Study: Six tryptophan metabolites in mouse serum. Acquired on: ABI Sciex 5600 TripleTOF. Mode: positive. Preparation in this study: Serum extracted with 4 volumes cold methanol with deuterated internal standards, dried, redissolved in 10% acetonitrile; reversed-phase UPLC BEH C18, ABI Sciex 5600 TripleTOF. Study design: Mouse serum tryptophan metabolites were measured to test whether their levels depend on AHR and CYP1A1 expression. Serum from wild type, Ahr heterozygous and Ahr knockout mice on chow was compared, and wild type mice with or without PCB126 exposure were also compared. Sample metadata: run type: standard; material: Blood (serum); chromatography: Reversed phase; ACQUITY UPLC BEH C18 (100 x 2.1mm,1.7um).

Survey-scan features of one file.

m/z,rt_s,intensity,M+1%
801.047,917,3.5e3,-
411.262,917,2.1e3,-
817.837,917,1.7e3,-
793.709,917,1.7e3,-
807.566,920,6.5e3,-
818.851,920,4.2e3,48
860.614,920,3.4e3,-
813.539,920,2.4e3,-
826.592,920,1.5e3,-
892.588,920,1.4e3,-
785.584,922,8.1e4,-
770.557,922,1.7e3,-
791.049,922,1.6e3,-
834.597,925,1.2e5,-
759.632,925,3.7e3,-
816.057,925,3.0e3,-
802.550,925,2.4e3,-
799.604,925,2.0e3,-
397.182,925,1.5e3,-
784.089,927,5.6e3,-
795.069,927,2.8e3,-
793.047,927,2.2e3,-
796.742,927,1.5e3,-
757.558,927,1.5e3,-
836.607,930,2.9e4,-
756.159,930,2.9e3,-
801.038,930,2.5e3,-
807.066,930,2.3e3,-
906.570,930,2.0e3,-
826.050,930,1.8e3,-
783.570,932,5.7e5,-
769.553,932,3.7e3,-
420.748,932,2.6e3,-
783.061,932,1.7e3,-
732.549,932,1.5e3,-
838.553,932,1.4e3,-
789.535,932,1.4e3,-
775.598,932,1.3e3,-
801.566,935,1.9e3,-
787.494,935,1.9e3,-
868.702,935,1.7e3,-
782.566,938,5.1e5,-
804.548,938,2.1e4,-
814.557,938,3.2e3,-
799.028,938,1.7e3,-
835.600,940,6.1e4,-
756.146,940,3.2e3,-
784.117,940,2.4e3,-
361.167,940,2.4e3,-
791.606,940,2.2e3,45
859.595,940,2.2e3,-
751.542,940,2.1e3,-
786.598,943,9.9e5,-
769.565,943,3.5e3,-
782.058,943,3.0e3,-
850.571,943,2.1e3,-
385.292,943,2.1e3,-
800.590,943,2.0e3,-
804.060,943,1.6e3,-
821.613,943,1.5e3,-
894.597,943,1.4e3,-
423.264,943,1.3e3,43
825.548,945,3.3e3,67
781.081,945,3.2e3,-
813.046,945,3.0e3,124
851.568,945,2.5e3,-
808.066,945,2.1e3,-
888.533,945,2.0e3,-
791.539,945,2.0e3,-
410.761,945,1.9e3,-
876.584,945,1.5e3,-
839.557,945,1.4e3,82
814.065,945,1.3e3,-
432.762,945,1.3e3,-
786.085,945,1.3e3,-
830.563,948,5.3e3,-
792.550,948,3.8e3,-
429.319,948,3.1e3,24
809.086,948,2.9e3,-
420.753,948,2.9e3,-
445.767,948,1.5e3,-
819.595,951,3.8e3,-
795.568,951,3.7e3,50
419.749,951,3.0e3,-
827.565,951,1.5e3,-
421.247,951,1.4e3,-
820.518,951,1.4e3,-
746.560,951,1.4e3,-
797.613,951,1.3e3,-
750.539,953,5.5e3,46
748.525,953,5.4e3,50
412.776,953,2.3e3,-
770.551,953,2.2e3,-
812.033,953,2.2e3,-
434.268,953,2.0e3,-
815.047,953,1.6e3,141
893.931,953,1.4e3,-
423.764,953,1.3e3,-
716.518,956,4.6e3,44
421.762,956,3.8e3,-
794.063,956,2.5e3,96
808.658,956,2.0e3,-
906.559,956,1.9e3,-
720.584,956,1.7e3,-
764.591,956,1.6e3,-
823.605,956,1.5e3,-
792.541,956,1.4e3,-
825.552,958,4.3e3,-
803.556,958,2.9e3,-
720.597,958,2.6e3,-
824.543,958,2.5e3,-
776.560,958,2.2e3,-
774.538,958,2.0e3,-
862.628,958,1.3e3,-
788.604,961,1.7e5,-
814.548,961,3.0e3,79
746.592,961,2.6e3,-
780.073,961,2.5e3,-
817.566,961,1.8e3,-
783.072,961,1.4e3,-
793.701,961,1.3e3,-
856.578,964,7.0e3,-
790.532,964,3.6e3,-
795.731,964,2.5e3,-
815.064,964,2.1e3,-
809.657,964,2.1e3,-
809.016,964,1.9e3,-
411.264,964,1.4e3,-
790.608,966,5.1e3,-
827.053,966,2.8e3,55
827.592,966,2.0e3,-
822.608,966,1.8e3,-
892.876,966,1.8e3,-
920.205,966,1.8e3,-
423.258,966,1.4e3,-
575.498,966,1.4e3,-
363.164,966,1.3e3,-
808.581,969,1.1e5,50
751.548,969,3.1e3,51
782.083,969,2.7e3,-
874.579,969,1.9e3,-
793.551,969,1.8e3,-
786.492,969,1.5e3,-
817.837,969,1.3e3,-
769.582,971,4.0e3,-
813.663,971,2.3e3,-
717.529,971,2.1e3,-
339.177,971,2.1e3,-
504.342,971,1.8e3,-
876.571,971,1.7e3,-
833.647,971,1.6e3,-
408.754,971,1.6e3,-
816.059,974,2.7e3,102
420.249,974,2.2e3,-
792.549,974,2.0e3,-
848.536,974,1.6e3,-
627.530,974,1.5e3,38
819.053,974,1.4e3,-
768.560,976,7.5e3,-
831.566,976,3.5e3,-
802.562,976,2.4e3,-
802.587,976,1.5e3,-
718.569,976,1.5e3,56
782.654,976,1.4e3,-
787.601,979,7.2e5,-
785.644,979,3.2e3,-
811.662,982,9.1e3,-
784.098,982,4.6e3,-
811.531,982,4.2e3,74
906.567,982,2.4e3,-
720.583,982,1.5e3,-
842.966,982,1.5e3,-
796.586,984,5.6e3,-
866.583,984,2.2e3,-
737.572,984,2.1e3,-
921.260,984,1.7e3,-
788.537,984,1.5e3,-
886.504,984,1.3e3,-
826.555,987,2.8e3,69
799.540,987,2.0e3,65
770.596,987,2.0e3,-
788.547,987,1.4e3,-
413.276,989,1.9e3,-
798.531,989,1.8e3,-
399.768,992,1.7e3,73
792.702,992,1.7e3,-
839.554,992,1.6e3,-
861.610,992,1.6e3,-
785.078,995,2.8e3,-
784.076,995,2.3e3,-
761.652,995,1.8e3,-
814.611,995,1.7e3,-
424.776,995,1.6e3,-
848.547,995,1.4e3,-
768.552,997,7.4e3,-
745.589,997,5.5e3,-
790.534,997,2.3e3,-
801.039,997,1.5e3,-
758.176,1000,2.0e3,-
770.560,1000,1.8e3,-
397.331,1000,1.5e3,-
798.090,1000,1.4e3,-
749.525,1002,2.5e3,-
821.085,1002,1.7e3,-
771.603,1002,1.4e3,-
420.752,1002,1.4e3,-
507.362,1005,2.1e3,-
808.035,1005,1.8e3,-
892.586,1005,1.6e3,-
851.573,1005,1.5e3,-
808.000,1005,1.3e3,-
815.055,1008,2.5e3,-
809.647,1008,1.8e3,-
791.602,1008,1.5e3,-
355.283,1008,1.5e3,-
792.578,1010,5.7e3,-
443.332,1010,5.2e3,-
809.081,1010,2.1e3,-
826.590,1010,1.8e3,-
794.557,1010,1.5e3,-
744.585,1013,1.1e4,-
791.579,1013,2.3e3,-
826.051,1013,1.8e3,-
793.558,1013,1.4e3,-
742.534,1015,3.6e3,-
808.012,1015,2.1e3,-
787.531,1015,1.7e3,-
438.378,1015,1.5e3,-
854.624,1015,1.3e3,-
763.591,1018,8.6e3,-
826.557,1018,3.4e3,-
767.574,1018,3.1e3,-
487.358,1018,2.7e3,-
444.335,1018,1.9e3,-
421.354,1018,1.9e3,-
797.622,1018,1.5e3,-
782.070,1018,1.4e3,-
789.044,1018,1.3e3,-
814.057,1021,1.9e3,-
339.182,1021,1.8e3,-
816.825,1021,1.5e3,-
377.324,1021,1.4e3,-
817.586,1021,1.3e3,-
861.619,1021,1.3e3,-
790.605,1023,3.9e3,-
795.570,1023,2.2e3,-
810.088,1023,1.9e3,-
256.262,1026,2.5e3,-
816.568,1026,2.3e3,-
434.762,1026,1.8e3,-
833.077,1026,1.4e3,-
862.512,1028,1.7e3,-
812.047,1028,1.4e3,-
790.669,1028,1.4e3,-
812.666,1031,7.1e3,-
776.563,1031,3.4e3,-
808.007,1031,2.1e3,-
337.164,1031,2.0e3,-
751.543,1033,2.2e3,-
834.537,1033,1.5e3,-
406.336,1033,1.4e3,-
800.574,1033,1.4e3,-
850.581,1036,2.6e3,-
757.553,1036,1.6e3,-
319.162,1036,1.5e3,-
408.751,1036,1.4e3,75
734.566,1039,4.0e4,-
840.068,1039,1.8e3,98
920.208,1039,1.8e3,-
816.585,1039,1.6e3,-
843.459,1041,2.8e3,-
828.598,1041,1.9e3,-
783.069,1041,1.8e3,-
825.555,1041,1.7e3,-
816.060,1041,1.4e3,-
848.558,1041,1.3e3,-
821.618,1044,1.6e3,-
761.585,1046,4.4e5,-
506.358,1046,5.6e3,-
785.086,1046,2.2e3,-
720.549,1046,2.2e3,43
420.759,1046,2.0e3,-
860.494,1046,1.7e3,-
768.560,1049,9.1e3,-
818.068,1049,2.1e3,-
750.535,1049,1.9e3,-
737.580,1049,1.4e3,-
791.547,1049,1.4e3,-
748.516,1049,1.4e3,-
735.569,1052,1.8e4,-
744.551,1052,2.9e3,-
791.577,1052,2.2e3,-
808.078,1052,1.9e3,-
361.168,1052,1.7e3,-
391.287,1052,1.5e3,-
772.582,1054,2.2e4,-
760.666,1054,2.7e3,-
797.080,1054,2.6e3,-
800.551,1054,1.7e3,-
774.540,1054,1.6e3,-
425.277,1057,1.7e3,-
771.569,1057,1.7e3,-
826.553,1057,1.6e3,-
861.607,1057,1.6e3,-
424.779,1057,1.4e3,-
736.573,1059,5.2e3,-
433.759,1059,2.5e3,-
741.522,1059,2.4e3,-
838.558,1059,2.0e3,61
874.575,1059,1.6e3,81
793.551,1059,1.3e3,-
776.554,1062,2.3e3,-
787.041,1062,1.9e3,-
817.574,1062,1.6e3,-
788.532,1062,1.5e3,-
801.580,1062,1.3e3,-
820.584,1065,9.3e3,-
760.685,1065,5.5e3,-
721.585,1065,1.6e3,-
827.556,1065,1.5e3,-
793.068,1065,1.5e3,-
824.610,1065,1.4e3,-
828.569,1065,1.4e3,-
784.114,1067,1.9e3,-
863.505,1067,1.5e3,-
361.166,1067,1.3e3,-
762.588,1070,4.8e4,-
796.582,1070,1.0e4,-
822.594,1070,3.1e3,-
789.030,1070,2.2e3,-
850.576,1070,2.1e3,-
795.059,1070,1.4e3,-
773.585,1072,1.1e4,-
745.553,1072,2.6e3,-
718.568,1072,1.9e3,-
855.031,1072,1.3e3,-
811.601,1075,5.7e5,-
798.595,1075,4.9e3,-
720.585,1075,2.5e3,-
813.670,1075,2.5e3,-
807.067,1075,1.8e3,-
786.528,1075,1.5e3,-
794.066,1075,1.5e3,-
822.090,1075,1.4e3,-
848.560,1075,1.4e3,-
892.868,1075,1.3e3,-
817.583,1075,1.3e3,-
821.586,1077,6.4e3,-
740.518,1077,3.4e3,-
826.556,1077,1.8e3,-
876.587,1077,1.6e3,-
398.760,1080,2.2e3,-
783.631,1080,1.8e3,-
833.583,1083,1.2e4,-
797.586,1083,5.5e3,-
793.588,1083,5.4e3,-
823.597,1083,2.5e3,-
840.569,1083,2.4e3,-
839.557,1083,1.9e3,-
761.468,1083,1.8e3,-
818.079,1083,1.7e3,-
792.699,1083,1.6e3,-
424.778,1083,1.5e3,-
803.552,1083,1.5e3,-
810.598,1085,5.1e5,-
870.819,1085,4.2e3,-
785.649,1085,3.9e3,-
770.601,1085,3.0e3,52
433.762,1085,2.8e3,76
799.532,1085,2.6e3,-
759.191,1085,2.4e3,-
831.561,1085,2.2e3,-
339.164,1085,1.9e3,-
719.575,1085,1.6e3,-
421.260,1085,1.4e3,-
818.593,1088,9.7e3,-
784.079,1088,4.7e3,-
790.609,1088,3.5e3,-
788.541,1088,2.7e3,-
756.178,1088,1.7e3,-
783.647,1088,1.4e3,-
792.585,1090,9.6e3,-
792.707,1090,2.8e3,-
814.562,1090,2.3e3,78
848.609,1090,2.1e3,-
860.492,1090,1.8e3,-
757.621,1090,1.7e3,-
798.535,1090,1.6e3,-
789.648,1090,1.4e3,-
794.600,1093,1.3e4,-
776.558,1093,2.7e3,-
796.070,1093,2.7e3,-
816.581,1093,2.4e3,-
802.572,1093,1.5e3,-
840.582,1093,1.3e3,-
787.029,1096,2.7e3,149
406.748,1096,1.7e3,-
824.553,1096,1.6e3,-
812.604,1098,7.2e4,-
807.567,1098,6.2e3,-
